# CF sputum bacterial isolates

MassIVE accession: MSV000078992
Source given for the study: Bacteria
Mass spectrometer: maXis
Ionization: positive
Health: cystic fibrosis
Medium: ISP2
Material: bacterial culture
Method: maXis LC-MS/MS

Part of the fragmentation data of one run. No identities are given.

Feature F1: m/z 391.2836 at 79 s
130.0926	46
149.0174	100
154.0371	42
159.0705	50
164.1109	22
167.0500	41
171.1038	42
175.9075	36
178.8913	10
185.0614	42
229.1527	37
234.9383	79
260.1123	45
266.9984	42
269.0798	37
273.1353	19
287.0862	5
374.9992	33
379.1910	37
389.2484	40

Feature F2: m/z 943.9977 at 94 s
177.0438	21
365.0981	17
610.7397	24
664.7998	10
668.1949	8
706.4815	25
732.4370	29
755.7618	16
761.6912	20
766.6575	15
769.1937	8
785.5908	8
808.6992	14
821.2968	14
943.9905	100

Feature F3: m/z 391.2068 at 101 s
139.0419	27
149.0175	100
149.1258	20
165.1064	15
229.1738	21
279.1689	23
305.0775	25
308.1712	25
311.2137	15
321.8929	18
327.1363	24
348.1473	24
355.2129	26
361.2840	24
370.8803	25
373.1867	22
389.2405	13

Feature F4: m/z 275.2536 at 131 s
115.0782	41
119.0433	100
129.0463	27
139.0982	25
167.0526	4
218.8800	27
230.9211	25
249.0940	25
272.1662	24
272.9217	34

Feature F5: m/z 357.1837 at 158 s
127.0360	28
129.0950	24
141.0977	24
143.1137	24
155.1019	31
174.0391	21
179.0672	23
187.1026	22
211.0956	30
217.1147	23
220.1122	27
229.1108	23
251.1457	23
256.1202	25
269.1583	22
276.1519	100
277.1352	22
278.1065	23
291.0603	34
298.8514	26
310.0569	22
312.1589	24

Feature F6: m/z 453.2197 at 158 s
141.0977	57
145.0433	57
170.0931	56
177.0309	50
197.1593	60
252.9904	70
257.1856	54
269.1486	60
278.9100	51
279.1061	52
291.1626	100
292.1528	55
312.1062	58
313.1404	53
319.1719	55
321.6506	52
327.1655	58
330.6691	63
382.1854	58
424.8770	50
427.7361	68
451.2663	58

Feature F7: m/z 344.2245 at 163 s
84.8815	68
110.0607	81
129.0943	74
132.0936	80
163.0727	78
175.0799	71
195.0585	90
199.9965	100
227.1604	87
245.1875	71
249.1191	88
254.0990	86
263.0986	77
276.1688	68
286.1330	68
291.0235	84
296.0547	97
301.0841	72
317.2127	90
319.1717	70
329.0284	75
342.1596	68

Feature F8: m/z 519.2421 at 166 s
116.0622	66
173.2185	78
201.1237	71
267.1254	74
276.1629	77
290.0334	72
301.8442	74
330.1880	78
357.6857	71
370.8309	78
400.1339	76
407.2426	67
422.7267	68
423.2299	89
423.7950	73
443.1713	71
450.1998	67
462.4928	70
468.2784	68
468.6530	68
483.8795	100
509.2229	73

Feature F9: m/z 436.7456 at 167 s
116.0278	20
118.0987	23
127.0300	33
129.0928	27
130.0972	20
158.0334	21
169.1343	24
189.1080	22
195.1001	23
226.1150	22
265.1324	22
276.1578	100
290.1479	24
297.1649	21
306.6818	22
334.1729	23
347.6613	22
357.1944	23
357.2341	22
358.1992	20
377.6855	20
434.6639	26

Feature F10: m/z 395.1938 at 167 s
116.0643	40
122.0491	18
127.0336	18
127.0785	18
129.0976	26
136.0624	17
138.0232	18
159.0755	20
175.1194	18
178.1178	17
187.1079	19
199.0999	19
247.1010	18
277.1185	17
288.1693	20
300.7148	22
314.1620	18
331.1248	18
334.2784	19
341.1432	19
376.7273	21
393.2092	100

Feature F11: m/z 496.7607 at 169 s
129.0962	58
144.0648	65
173.0534	62
245.0753	51
253.2086	52
320.7731	53
322.2036	56
326.6616	54
331.6789	60
353.1507	60
356.2082	56
366.2093	100
379.1949	52
394.1586	53
405.1998	52
409.7017	56
412.1134	59
434.7842	63
439.8559	59
458.2621	59
468.2393	60
478.2456	63

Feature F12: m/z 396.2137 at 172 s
112.0811	45
120.0593	74
120.0746	40
129.1006	90
143.1136	38
170.0541	76
200.0979	45
254.1562	41
260.0932	50
273.1782	38
274.1326	45
288.7439	52
291.1628	49
313.1800	100
360.6719	47
363.7503	50
369.1890	38
377.1755	53
386.2477	49
393.6849	39
394.1746	43
394.2062	46

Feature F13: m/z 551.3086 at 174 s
116.0622	33
136.0692	34
147.1404	43
159.1108	36
182.0803	39
196.0965	40
201.1181	39
211.1032	41
232.0746	33
265.0831	52
440.2779	52
456.2206	36
497.6970	35
499.1406	39
499.2898	35
509.2808	37
516.8162	33
534.1738	37
534.2844	55
535.2842	39
538.7404	36
551.3039	100

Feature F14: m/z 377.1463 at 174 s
102.0974	51
111.9243	47
116.0237	53
120.0005	47
153.0609	46
165.0607	49
174.0602	48
175.0722	50
196.0296	50
199.0749	58
207.1042	68
209.0874	62
232.0656	50
243.0818	100
257.1019	53
279.0630	48
286.1333	47
298.6830	54
302.0933	48
318.0818	54
353.1773	48
375.1499	56

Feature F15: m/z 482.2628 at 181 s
110.0651	50
111.0673	51
129.0579	50
129.0941	67
141.0625	59
165.1376	51
217.0798	50
233.0671	61
254.1028	50
268.1153	56
284.1917	53
305.2799	63
315.2039	75
338.7097	54
345.1382	53
371.1496	55
388.2452	51
389.7991	52
392.1083	50
405.3931	53
413.2137	76
482.2604	100

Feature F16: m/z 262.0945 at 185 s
97.9817	13
132.9564	13
140.9560	14
147.1042	11
151.0174	12
154.0299	12
156.0539	15
157.0920	13
159.0732	13
164.0475	12
190.0621	13
194.0291	13
203.9326	15
206.0833	29
207.1443	12
217.0711	96
218.0784	13
219.0880	34
221.0905	13
235.0808	12
243.1359	15
262.0936	100

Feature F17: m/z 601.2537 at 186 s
165.8797	23
173.0956	22
185.1240	22
187.0836	30
226.1153	22
253.1615	24
258.0983	23
273.1488	23
289.1195	24
290.1116	26
327.1980	22
342.2079	27
359.7169	23
393.2157	27
419.6559	25
420.0927	29
431.2492	24
434.8678	23
489.2470	24
564.7501	25
584.2339	25
601.2534	100

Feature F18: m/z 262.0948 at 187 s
95.0923	13
102.0807	39
119.0825	35
120.0746	18
130.0473	43
183.0697	54
190.0642	57
202.0813	40
211.0106	35
213.0937	50
217.0693	100
218.0756	30
219.0832	97
234.1066	39
235.0940	32
244.0860	45
248.0590	50
262.0948	76

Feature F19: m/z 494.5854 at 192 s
50.9284	50
129.0957	100
215.1285	50
217.0705	46
269.1516	50
292.1752	46
311.1612	46
354.1086	46
363.2002	50
374.6757	46
379.2260	61
397.1544	46
416.1866	51
426.2147	55
430.2205	48
438.6592	50
442.8821	46
472.5587	51
484.2425	53
486.3024	47
488.1908	47
491.9432	47

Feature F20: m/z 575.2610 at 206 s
166.0869	49
196.0014	55
201.1110	49
228.9177	81
229.1616	67
237.1266	50
243.0703	51
247.1006	56
280.1237	58
328.1769	56
344.1014	49
344.2048	63
354.8911	50
381.2158	49
416.1253	53
463.1941	54
502.2871	50
523.3123	52
534.7615	49
534.8167	49
568.2909	52
575.2592	100

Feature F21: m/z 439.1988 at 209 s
115.0783	27
120.0724	23
140.0745	24
142.0801	24
208.7795	24
234.1097	25
239.1043	25
256.9200	29
260.7899	23
264.1292	29
265.0779	100
266.0893	26
283.0954	39
291.0614	31
305.2029	28
328.9130	28
339.1303	23
369.1393	28
375.2514	26
413.1604	26
437.1909	77
439.1950	93

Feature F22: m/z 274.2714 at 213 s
75.9911	20
95.0826	52
106.0896	45
107.0508	47
144.0745	31
160.1565	7
163.0449	29
164.0193	28
168.0958	35
193.0188	30
198.1047	31
206.9896	30
208.0931	30
212.9746	24
215.9553	28
230.2505	56
248.8744	5
256.2571	45
272.2156	26
274.2692	100

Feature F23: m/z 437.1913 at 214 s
98.0545	22
114.0964	28
114.8969	23
129.0984	23
202.1153	25
217.0765	28
226.1451	22
236.9065	23
265.0904	34
270.1057	28
291.0610	32
303.1176	22
303.2285	31
306.8666	24
331.1685	28
338.1236	23
374.8685	27
388.1387	20
417.6818	24
418.2228	20
427.2177	22
437.1902	100

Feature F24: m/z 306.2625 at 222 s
105.0631	30
117.0716	27
132.0986	34
136.1826	38
146.1090	33
156.1678	23
158.0882	34
167.1527	26
174.0387	27
182.1846	30
183.1903	24
200.0947	21
200.1924	28
201.1938	34
244.1042	27
244.2213	100
259.9035	16
262.1246	26
273.0593	25
288.2518	26
298.9230	30
306.2659	30

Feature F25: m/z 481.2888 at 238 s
143.0659	75
164.1006	83
166.0536	83
166.0767	78
171.1089	100
213.1427	65
227.1122	65
232.9328	51
249.0592	94
251.1169	92
277.1149	91
304.1121	71
317.2018	59
346.1639	70
347.1715	63
353.1654	76
354.2243	76
385.1649	57
420.2712	60
432.2611	60
449.1085	54
479.2726	56

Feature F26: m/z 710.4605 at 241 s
104.1009	23
129.1074	21
187.0835	20
226.9506	20
286.1702	19
321.0514	19
349.1618	24
393.2273	28
413.0351	26
437.1933	57
438.1935	100
439.1930	24
453.1955	21
520.3181	26
530.2814	22
547.8384	20
551.7944	21
552.7997	20
560.2952	22
561.7513	22
594.9822	26
658.1643	22

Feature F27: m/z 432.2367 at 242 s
119.0803	100
120.0745	49
126.0533	33
154.0840	53
158.9902	27
170.9530	33
173.0561	34
239.8398	22
253.9848	46
266.8846	25
300.2768	29
314.1374	50
320.8552	57
326.1907	50
333.8275	22
350.9036	28
366.1180	28
374.8837	41
378.2232	38
388.2404	30
390.0143	29
398.9366	51

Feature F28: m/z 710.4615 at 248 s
107.9565	12
195.9795	12
220.0563	13
226.9418	13
296.2528	18
306.8703	9
358.1752	15
375.1423	10
414.8366	8
437.1898	100
437.2483	16
438.1944	31
439.1871	18
455.5011	10
470.1879	12
516.2646	8
559.4435	8
560.0037	9
566.9412	13
650.2315	11
661.8448	12
672.6937	9

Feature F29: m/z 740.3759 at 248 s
226.9478	50
294.8683	20
375.1885	35
397.2699	36
437.1955	100
445.3144	13
470.2224	36
500.9470	28
513.1682	36
533.1306	60
537.0563	44
553.4879	38
582.9891	31
585.2009	46
592.6313	44
619.9106	33
623.0899	44
663.2582	42
669.0864	39
677.3768	29
722.4099	32
726.9730	26

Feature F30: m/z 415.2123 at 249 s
74.0506	13
104.0522	16
107.0780	21
119.0780	100
119.1151	20
120.0877	20
133.0918	13
136.0715	14
171.1093	13
182.0937	19
199.9264	15
229.1681	13
237.1271	15
267.1483	13
272.0746	20
276.0368	15
280.9507	17
302.8823	22
310.8703	17
313.1652	16
385.1326	18
396.2078	12

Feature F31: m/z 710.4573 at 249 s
110.0650	20
123.9336	14
156.9723	13
170.0672	12
267.1255	12
292.1585	16
304.7306	14
325.2862	14
366.1831	12
421.2678	12
437.0527	19
437.1110	19
437.1905	100
438.1945	32
438.2723	12
439.1932	18
443.1715	17
450.2611	15
499.7542	12
510.2428	12
528.0391	12
543.8320	17

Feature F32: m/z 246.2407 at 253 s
75.8851	22
102.0816	49
106.0767	100
107.0877	48
120.0373	26
135.0757	61
145.0598	58
149.0382	66
154.9172	36
168.9788	47
172.0679	48
184.1988	33
190.1187	47
198.9285	53
201.0584	50
202.2167	51
204.9447	33
208.9402	50
209.0610	53
217.9211	38
228.2258	33
246.2432	48

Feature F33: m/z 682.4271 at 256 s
124.0975	10
163.0550	13
212.1624	10
242.1441	13
269.0996	13
288.2877	13
296.2551	18
350.2594	12
360.8836	12
377.7824	12
397.7853	11
422.3014	14
428.8724	12
437.0692	16
437.1928	100
437.2419	10
438.1939	36
439.1895	14
467.2457	11
546.0471	11
594.8464	10
659.3899	12

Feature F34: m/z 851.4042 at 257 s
230.1056	52
276.9597	27
330.1736	31
358.9813	32
392.8762	29
425.0574	34
428.8354	46
437.1916	100
438.2013	27
499.1582	31
503.7827	34
564.1541	26
594.0703	28
622.8115	30
649.2676	27
657.8734	30
658.7515	38
740.2664	45
744.3209	33
745.3472	26
746.2545	28
767.6894	32

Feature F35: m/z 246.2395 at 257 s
97.0935	26
98.9669	17
101.9723	23
102.0856	24
106.0798	100
144.0722	28
153.0511	23
167.9076	22
169.1008	27
172.1023	15
184.1993	29
185.1971	15
200.1938	15
202.2116	23
218.9391	23
228.2300	71
229.1109	23
229.2284	19
230.9184	14
242.0916	18
244.2136	25
246.2395	53

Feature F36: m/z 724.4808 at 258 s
278.9335	33
287.1911	26
295.1588	18
312.2435	25
330.9986	18
331.9077	26
345.2288	28
349.1435	22
374.0949	27
395.1947	19
415.0109	18
420.8515	26
437.1028	33
437.1961	100
438.1927	30
439.1975	17
513.3441	28
536.7197	22
540.1868	27
558.9637	21
566.8749	31
703.4301	24

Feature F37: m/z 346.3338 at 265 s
65.9241	81
102.0867	93
110.9706	70
145.0936	52
146.1139	19
191.0117	66
209.1333	36
218.1595	54
228.1240	66
250.1660	55
264.1550	55
268.9689	73
284.2919	100
285.2990	45
286.2677	55
289.9453	66
303.1937	60
317.1915	60
344.2901	55

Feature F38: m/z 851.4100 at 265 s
118.9630	17
203.0440	19
213.1372	18
218.0860	21
267.1871	19
418.1575	19
437.1959	100
438.1943	31
438.9636	19
461.2356	19
515.1301	17
536.8345	18
547.9873	18
605.9414	23
619.1573	16
625.2565	19
644.7785	19
711.9133	21
785.1124	23
790.6913	20
807.9820	21
808.0668	20

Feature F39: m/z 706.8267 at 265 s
134.9967	10
226.9478	10
259.8590	10
289.2782	12
290.2875	11
342.1339	9
409.2590	9
409.8630	10
413.0552	9
437.1907	100
437.2621	13
437.5267	10
438.1914	19
477.1327	13
478.2850	9
578.3286	11
587.8408	8
607.7941	12
650.9008	10
659.7729	10
661.8544	12
661.9005	15

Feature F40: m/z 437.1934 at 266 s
174.0863	2
177.0520	4
191.1052	6
210.7650	9
214.9228	8
216.9387	7
222.2010	5
240.1451	3
241.7943	3
270.9499	6
290.8946	2
303.1127	7
305.9924	5
328.3143	4
338.1161	6
341.6778	9
367.3526	5
380.1720	4
384.3146	9
408.8365	5
424.1513	9
437.1911	100

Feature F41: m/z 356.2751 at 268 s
106.0772	5
129.0644	17
135.0729	15
183.1690	17
184.0857	16
218.9594	21
237.0931	25
243.9646	21
258.2737	13
294.3113	22
304.0602	10
321.1652	13
321.2009	20
324.0991	16
329.0391	16
336.0376	8
339.2327	20
341.2271	14
356.2745	100

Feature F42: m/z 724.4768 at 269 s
159.0980	10
226.9443	10
237.0838	10
243.9334	10
272.1331	9
279.2320	9
288.9227	10
330.1261	11
369.1771	13
403.7271	12
414.8600	10
437.0311	9
437.1908	100
438.1920	21
438.3964	10
466.1877	12
528.0380	11
542.8199	10
566.7553	10
602.7567	12
615.2716	15
675.0473	10

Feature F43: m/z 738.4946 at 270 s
183.0746	18
243.1261	22
258.9102	24
287.0927	26
327.2081	29
329.1255	17
331.0847	22
331.1245	19
349.1464	26
399.0038	18
413.2610	20
437.1887	100
438.1937	19
439.2007	16
450.1505	17
481.2739	23
515.3057	33
542.8571	21
649.1754	18
665.7647	17
682.3607	17
708.2543	17

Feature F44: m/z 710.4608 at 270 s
285.9279	5
296.2526	19
325.8748	4
378.0531	5
386.1813	5
389.1113	4
426.3176	4
426.8435	5
431.1786	4
434.9006	4
436.8113	5
437.1190	5
437.1916	100
438.1975	43
439.1941	5
441.3554	7
528.8025	4
535.8900	5
539.1558	7
593.0717	5
624.9631	6
694.8495	8

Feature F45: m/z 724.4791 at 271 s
107.9585	9
310.9438	11
349.1581	9
359.1961	12
375.2053	9
395.1628	10
396.0175	10
398.0512	11
403.2201	9
421.7373	10
431.0382	11
437.1912	100
438.1992	17
439.2245	14
441.2885	12
523.2175	12
554.2413	9
590.7435	11
648.0818	9
678.7855	9
706.3981	12
708.1283	10

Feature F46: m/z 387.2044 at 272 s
50.0715	29
105.0653	28
195.0780	39
200.0895	35
211.0598	42
227.0317	27
229.0681	47
247.0821	31
249.0910	33
251.0936	49
255.0611	30
259.1167	31
269.1068	100
281.0873	31
281.8216	30
287.1136	67
327.1223	44
333.1748	30
351.1830	51
370.1953	58
372.2345	33
387.2025	31

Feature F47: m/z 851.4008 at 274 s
106.9438	10
237.1026	10
242.9187	13
280.1675	11
282.2460	12
329.2741	11
353.7084	10
375.2000	11
416.2072	10
437.1906	100
438.1985	11
439.2032	17
440.2069	14
482.1743	9
613.1722	15
626.6805	10
639.2841	14
668.2219	15
692.1045	11
740.0501	17
807.6658	11
839.0225	10

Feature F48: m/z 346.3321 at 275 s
94.9489	30
105.0654	22
109.0945	20
119.0804	19
125.0873	26
140.9490	20
147.0704	18
150.1093	20
160.0786	27
173.0721	21
173.1166	29
195.1338	52
249.2137	23
257.9066	14
273.9650	26
284.2907	100
284.3345	25
285.2964	22
291.1597	21
300.9189	16
328.2607	19
328.3155	21

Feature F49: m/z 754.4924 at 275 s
156.9799	26
158.9606	26
159.0858	23
191.0669	24
226.9448	21
302.3390	26
339.2040	25
340.2786	100
341.1488	26
341.2852	24
358.1942	22
421.2272	23
437.1934	95
437.6937	24
438.1948	65
453.1621	23
495.2592	33
554.8041	22
574.9898	24
577.2868	24
620.9515	26
727.0484	21

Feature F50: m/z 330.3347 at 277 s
102.0847	45
106.0834	36
150.1067	31
164.9942	32
214.9682	26
227.0526	39
257.9831	24
268.3136	41
270.2717	31
286.1399	30
295.1928	36
311.9059	28
312.3312	100
313.2214	32
314.2949	21

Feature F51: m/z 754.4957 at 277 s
161.0542	16
234.0671	22
292.7572	25
327.9396	26
336.2057	23
340.2827	40
341.2877	64
365.2660	18
371.2372	19
433.3131	22
437.1912	100
438.1910	45
439.1912	18
453.1617	21
490.8587	16
504.2428	19
509.1646	22
561.8505	25
563.1764	17
590.2263	18
620.2224	26
708.0649	21

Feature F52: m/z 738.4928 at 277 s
192.0415	12
252.9556	12
262.9214	10
277.1154	11
284.9464	15
302.2143	12
324.1317	10
324.2767	11
325.2897	14
330.2423	12
332.9123	12
363.0677	11
437.1949	100
438.0978	12
438.1897	13
439.1988	13
453.1702	12
463.1135	12
474.1736	10
489.8146	12
588.7723	10
697.4324	17

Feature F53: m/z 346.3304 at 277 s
102.0828	17
118.0751	12
150.1044	11
174.9722	5
192.9968	18
218.1274	17
230.7914	15
240.1885	17
240.2655	20
255.9326	21
256.2637	12
268.1215	8
284.2915	100
285.2890	18
294.9538	13
309.1259	11
309.1644	21
320.3818	5
344.3606	18
346.3276	33

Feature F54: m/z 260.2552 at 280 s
102.0987	73
106.0771	100
118.0619	70
154.0567	55
159.0629	36
165.0578	61
173.0874	75
174.1228	36
212.1534	56
214.2276	75
218.0740	47
220.1149	61
229.0743	61
243.2658	18
248.9556	52
250.1814	42
252.9267	55
253.0343	53

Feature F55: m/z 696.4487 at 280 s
195.1083	29
281.1302	24
310.2597	19
379.2141	23
414.8398	18
421.2401	19
430.8642	16
437.0686	25
437.1946	100
438.1950	45
453.1568	26
455.2132	22
472.8222	21
478.8198	20
491.8546	20
524.9384	15
570.8502	16
584.9783	19
608.1074	23
621.7138	18
629.9908	16
679.7336	25

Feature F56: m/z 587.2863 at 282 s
80.0809	27
171.0599	24
173.0712	43
228.0642	25
251.0450	27
275.1023	33
296.2640	20
341.1819	25
341.2885	23
353.0318	22
367.0748	30
372.8301	18
385.0410	19
437.1899	100
438.1018	25
438.2002	41
438.2334	31
466.2490	26
471.1679	23
477.2116	19
485.1500	27
522.1537	19

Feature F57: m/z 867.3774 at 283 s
214.0008	10
266.0404	8
268.9625	11
349.2770	13
350.1327	8
405.0158	9
437.2024	11
453.1650	100
454.1717	16
455.1692	11
459.0932	9
482.9127	8
547.9874	7
594.1332	9
655.8235	9
677.3142	8
687.9650	13
713.5439	12
728.7437	8
743.3875	11
752.3320	13
806.7158	9

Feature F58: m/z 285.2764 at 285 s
68.9434	31
98.9726	66
100.0672	50
102.0846	35
106.0786	100
106.1447	6
123.0357	42
167.0730	50
169.0642	34
183.0665	59
184.1125	34
219.0917	40
240.2249	44
268.2805	15
268.3262	31
270.2477	31
270.2703	41
271.0314	16

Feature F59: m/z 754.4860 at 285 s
158.9550	10
191.9034	11
245.9635	11
307.8567	11
337.8853	10
340.2797	100
341.2795	18
348.8936	10
374.2287	10
383.1838	10
437.1916	87
438.1893	10
467.2879	10
474.3461	11
486.8900	11
508.8002	12
545.1957	10
557.8152	11
562.2740	10
636.2532	12
657.2193	11
674.7836	11

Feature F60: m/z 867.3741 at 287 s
226.9477	41
236.0773	18
287.9669	26
365.0987	22
387.0341	19
435.2907	19
437.1962	39
438.2012	19
438.8678	19
453.1633	100
454.1659	45
455.1671	35
456.1703	24
458.3220	18
461.1161	18
570.5325	30
598.0338	23
598.1310	21
706.8000	19
756.1185	19
779.3035	18
780.7259	22

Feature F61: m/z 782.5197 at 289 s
134.9967	49
139.9161	47
226.9506	52
288.9197	27
299.1163	31
348.9797	43
360.8874	32
368.3087	100
369.3191	31
378.0067	31
392.2613	38
437.1903	71
438.1947	43
445.1168	28
453.1828	33
503.9301	41
528.8438	28
621.3773	27
662.9811	46
672.0690	27
723.1743	27
746.3251	28

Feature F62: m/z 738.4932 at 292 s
226.9448	7
243.9401	9
324.2850	9
327.9290	7
328.3110	8
340.2710	7
383.2276	8
400.9066	9
425.2136	6
437.1939	100
438.1224	7
438.1966	12
439.1909	17
447.4835	7
455.1887	10
469.0583	7
565.8995	10
574.7798	6
589.1831	10
612.3451	8
674.7232	6
675.7106	10

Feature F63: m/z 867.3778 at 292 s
163.0501	10
243.0646	11
258.3221	13
358.6574	8
362.9239	7
405.0683	8
420.1987	8
425.0946	12
437.2064	9
438.1682	8
441.8784	9
453.1682	100
454.1676	23
455.0953	11
455.1719	17
456.1867	10
466.0770	7
602.8459	8
643.7692	8
736.9578	11
741.3932	14
807.0104	10
